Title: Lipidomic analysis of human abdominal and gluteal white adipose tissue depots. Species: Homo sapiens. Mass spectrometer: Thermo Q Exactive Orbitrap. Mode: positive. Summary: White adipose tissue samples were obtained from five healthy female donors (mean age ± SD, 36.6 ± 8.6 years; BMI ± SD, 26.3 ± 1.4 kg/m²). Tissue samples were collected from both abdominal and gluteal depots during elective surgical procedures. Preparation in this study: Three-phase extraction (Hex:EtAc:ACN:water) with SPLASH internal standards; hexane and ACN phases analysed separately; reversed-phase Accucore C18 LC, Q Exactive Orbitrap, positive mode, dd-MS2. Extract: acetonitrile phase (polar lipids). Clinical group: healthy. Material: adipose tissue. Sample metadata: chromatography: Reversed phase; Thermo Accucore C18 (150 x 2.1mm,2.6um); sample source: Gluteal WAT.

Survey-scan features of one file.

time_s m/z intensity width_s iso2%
1464 415.2120 4.1e4 24 -
1466 396.9078 5.0e4 32 -
1466 347.3160 4.8e4 16 -
1466 326.2333 4.7e4 37 -
1466 571.4288 4.4e4 32 -
1469 565.8197 5.8e4 149 -
1469 557.8645 5.7e4 80 -
1469 274.2746 5.6e4 98 -
1469 319.2252 5.4e4 51 -
1469 633.8073 5.1e4 48 -
1472 291.8720 5.4e4 29 -
1472 280.2357 4.5e4 53 -
1472 537.1677 4.4e4 22 -
1474 852.7318 6.4e4 120 -
1474 325.2376 5.6e4 93 -
1474 328.2570 5.3e4 77 -
1474 696.5787 4.9e4 77 -
1477 575.1266 5.7e4 32 -
1477 907.7809 4.4e4 16 -
1477 372.1366 4.3e4 22 -
1483 672.7791 5.5e4 88 -
1483 271.1158 5.1e4 104 -
1483 820.7399 4.9e4 59 -
1483 408.9183 4.4e4 27 -
1483 303.1397 4.4e4 19 -
1485 299.1475 4.8e4 35 -
1485 356.2892 4.3e4 29 -
1485 402.3583 4.1e4 27 -
1488 363.1723 4.9e4 24 -
1488 272.2225 4.5e4 43 -
1491 356.3893 6.1e4 231 -
1491 392.9376 5.4e4 178 -
1491 532.8829 4.7e4 45 -
1493 311.1272 6.1e4 93 -
1496 436.8589 5.9e4 45 -
1496 335.2565 5.5e4 106 -
1496 460.2934 4.7e4 43 -
1498 964.7858 6.5e4 284 -
1498 312.2535 5.2e4 24 -
1498 270.3161 5.1e4 104 -
